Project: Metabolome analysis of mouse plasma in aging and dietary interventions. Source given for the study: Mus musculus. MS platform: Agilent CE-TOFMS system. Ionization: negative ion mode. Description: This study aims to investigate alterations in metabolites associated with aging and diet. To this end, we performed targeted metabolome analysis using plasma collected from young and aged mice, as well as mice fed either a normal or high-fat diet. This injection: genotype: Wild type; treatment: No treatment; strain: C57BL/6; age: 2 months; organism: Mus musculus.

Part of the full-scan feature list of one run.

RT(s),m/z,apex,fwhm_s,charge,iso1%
385,119.481,1.9e4,7,-,-
393,59.240,6.0e4,5,-,-
393,59.372,3.4e4,11,-,-
397,59.542,1.8e4,4,-,-
397,59.398,3.0e4,11,-,-
399,119.442,2.4e4,27,-,-
405,119.111,1.5e5,36,-,-
405,119.172,1.1e5,17,-,-
405,119.405,2.5e4,9,-,-
407,59.372,3.4e4,22,-,-
411,59.241,6.1e4,9,-,-
411,119.328,3.0e4,112,-,-
414,59.519,2.2e4,3,-,-
416,59.255,5.1e4,33,-,-
416,119.404,2.4e4,22,-,-
417,59.480,2.4e4,3,-,-
419,119.303,3.0e4,5,-,-
421,119.283,3.6e4,11,-,-
423,59.398,3.5e4,21,-,-
425,119.442,2.3e4,14,-,-
432,59.240,6.1e4,5,-,-
433,119.168,1.1e5,9,-,-
435,59.371,3.4e4,35,-,-
439,119.481,1.8e4,4,-,-
441,119.283,3.6e4,20,-,-
443,119.428,2.4e4,11,-,-
451,59.430,2.6e4,8,-,-
451,96.971,1.7e4,14,-,-
453,119.531,1.9e4,13,-,-
455,119.442,2.3e4,18,-,-
457,59.398,3.2e4,35,-,-
457,119.404,2.3e4,29,-,-
459,119.271,3.5e4,7,1,15
464,59.240,6.1e4,33,-,-
464,59.484,2.4e4,6,-,-
467,59.349,3.6e4,39,-,-
467,119.282,3.5e4,7,-,-
467,59.457,2.4e4,11,-,-
467,59.371,3.4e4,17,-,-
474,59.331,3.9e4,13,-,-
474,119.302,2.8e4,8,-,-
475,59.349,3.5e4,13,-,-
477,59.429,2.8e4,19,-,-
477,119.429,2.3e4,9,-,-
478,59.398,3.3e4,17,-,-
478,119.480,1.8e4,12,-,-
483,119.303,2.8e4,7,-,-
486,119.506,1.7e4,17,-,-
488,119.111,1.4e5,4,-,-
489,119.271,3.4e4,23,-,-
489,119.454,1.9e4,5,-,-
490,59.398,3.3e4,9,-,-
491,119.172,1.0e5,15,-,-
492,59.457,2.4e4,15,-,-
493,59.240,6.0e4,12,-,-
494,59.512,2.1e4,5,-,-
495,59.479,2.2e4,6,-,-
496,59.371,3.4e4,9,-,-
497,119.404,2.2e4,22,-,-
497,59.367,3.2e4,4,-,-
497,119.442,2.1e4,11,-,-
498,59.394,2.9e4,4,-,-
500,119.480,1.7e4,3,-,-
501,59.228,6.0e4,7,-,-
508,59.398,2.9e4,21,-,-
512,59.457,2.3e4,9,-,-
515,119.111,1.4e5,9,-,-
515,119.271,3.3e4,6,-,-
515,119.480,2.1e4,4,-,-
515,59.228,5.9e4,13,-,-
518,119.429,2.1e4,5,-,-
519,59.542,1.8e4,3,-,-
521,59.255,5.0e4,13,-,-
521,119.283,3.3e4,9,-,-
521,59.487,2.3e4,8,-,-
523,59.456,2.5e4,5,-,-
528,59.232,5.9e4,7,-,-
528,94.989,3.3e4,59,-,-
529,119.441,2.0e4,4,-,-
531,70.946,3.1e4,53,-,-
532,96.979,1.9e4,17,-,-
533,72.942,2.4e4,44,-,-
534,61.989,1.2e5,3,-,-
536,59.349,3.6e4,51,-,-
536,119.505,1.8e4,10,-,-
537,59.240,6.2e4,15,-,-
538,61.019,3.8e4,172,-,-
538,119.283,3.6e4,13,-,-
539,59.142,1.1e5,1156,-,-
539,59.309,4.3e4,1072,-,-
540,59.331,4.0e4,51,-,-
540,59.429,2.8e4,73,-,-
540,119.480,1.9e4,11,-,-
542,59.255,5.1e4,5,-,-
543,194.931,6.0e4,3,-,-
544,96.960,1.1e5,7,-,-
546,119.404,2.3e4,8,-,-
547,59.349,3.6e4,4,-,-
547,59.371,3.5e4,105,-,-
548,59.240,6.3e4,10,-,-
548,59.331,4.0e4,4,-,-
548,59.457,2.8e4,32,-,-
549,119.442,2.2e4,11,-,-
552,119.404,2.4e4,22,-,-
553,59.349,3.6e4,87,-,-
556,119.303,2.9e4,9,-,-
556,119.111,1.5e5,43,-,-
556,59.568,2.1e4,6,-,-
558,59.429,2.7e4,15,-,-
560,59.255,5.2e4,16,-,-
561,59.228,6.1e4,16,-,-
565,59.331,3.9e4,87,-,-
568,119.271,3.5e4,12,-,-
573,59.240,6.1e4,6,-,-
573,119.303,2.9e4,8,-,-
578,119.481,1.9e4,7,-,-
579,119.506,1.8e4,5,-,-
580,119.442,2.2e4,11,-,-
582,59.228,6.1e4,21,-,-
582,119.404,2.3e4,11,-,-
584,59.398,3.3e4,60,-,-
588,119.428,2.3e4,4,-,-
588,59.255,6.1e4,21,-,-
591,119.172,1.1e5,94,1,7
591,119.283,3.6e4,9,-,-
591,119.404,2.3e4,14,-,-
592,119.454,2.2e4,5,-,-
593,119.168,1.1e5,7,-,-
602,59.228,6.1e4,5,-,-
603,59.255,5.2e4,5,-,-
604,119.168,1.1e5,3,-,-
606,119.111,1.5e5,11,-,-
606,119.271,3.6e4,9,-,-
608,119.404,2.4e4,10,-,-
609,173.010,1.9e4,3,-,-
611,119.172,1.1e5,140,3,16
612,119.283,3.6e4,17,-,-
612,59.398,3.1e4,46,-,-
612,119.328,2.8e4,198,-,-
612,119.480,1.9e4,14,-,-
612,119.442,2.0e4,9,-,-
614,119.111,1.5e5,6,-,-
616,119.303,2.9e4,17,-,-
616,59.371,3.5e4,63,-,-
617,209.004,1.2e5,5,-,-
617,419.024,4.1e4,5,-,-
618,59.488,2.2e4,5,-,-
618,59.340,3.9e4,11,-,-
618,59.430,2.7e4,50,-,-
619,59.457,2.4e4,10,-,-
620,119.505,1.8e4,4,-,-
622,191.021,1.9e5,4,-,-
632,119.442,2.1e4,15,-,-
633,59.240,6.1e4,9,-,-
633,59.542,2.0e4,5,-,-
638,119.303,2.9e4,9,-,-
638,119.404,2.4e4,28,-,-
638,119.442,2.1e4,9,-,-
638,59.573,1.8e4,5,-,-
640,119.271,3.6e4,13,-,-
640,145.010,2.2e4,5,-,-
641,119.481,1.9e4,14,-,-
643,133.012,6.5e4,3,1,5
644,59.228,6.0e4,8,-,-
644,59.255,5.0e4,8,-,-
645,117.019,3.8e4,3,-,-
648,59.398,3.0e4,25,-,-
648,59.479,2.3e4,6,-,-
649,59.241,6.1e4,16,-,-
654,119.283,3.6e4,6,-,-
654,59.340,3.9e4,6,-,-
655,59.430,2.7e4,21,-,-
656,59.331,3.9e4,12,-,-
656,59.457,2.4e4,19,-,-
657,59.349,3.6e4,12,-,-
659,119.303,2.9e4,8,-,-
660,119.271,3.6e4,9,-,-
665,119.282,3.5e4,4,-,-
666,119.110,1.5e5,12,-,-
666,119.506,1.8e4,12,-,-
668,119.442,2.1e4,30,-,-
672,119.110,1.5e5,17,-,-
672,59.240,6.2e4,7,-,-
673,119.404,2.4e4,55,-,-
681,59.255,5.2e4,6,-,-
683,59.232,6.2e4,4,-,-
684,59.429,2.8e4,18,-,-
685,119.271,3.6e4,11,-,-
687,96.970,1.0e5,6,-,-
687,194.948,4.0e4,5,-,-
687,292.920,2.3e4,5,-,-
688,59.331,4.0e4,137,-,-
688,59.349,3.6e4,137,-,-
689,59.282,5.1e4,1072,-,-
689,119.442,2.3e4,16,-,-
689,59.398,3.1e4,16,-,-
691,119.328,2.8e4,33,-,-
693,59.522,2.2e4,5,-,-
693,119.505,1.8e4,7,-,-
696,59.429,2.7e4,7,-,-
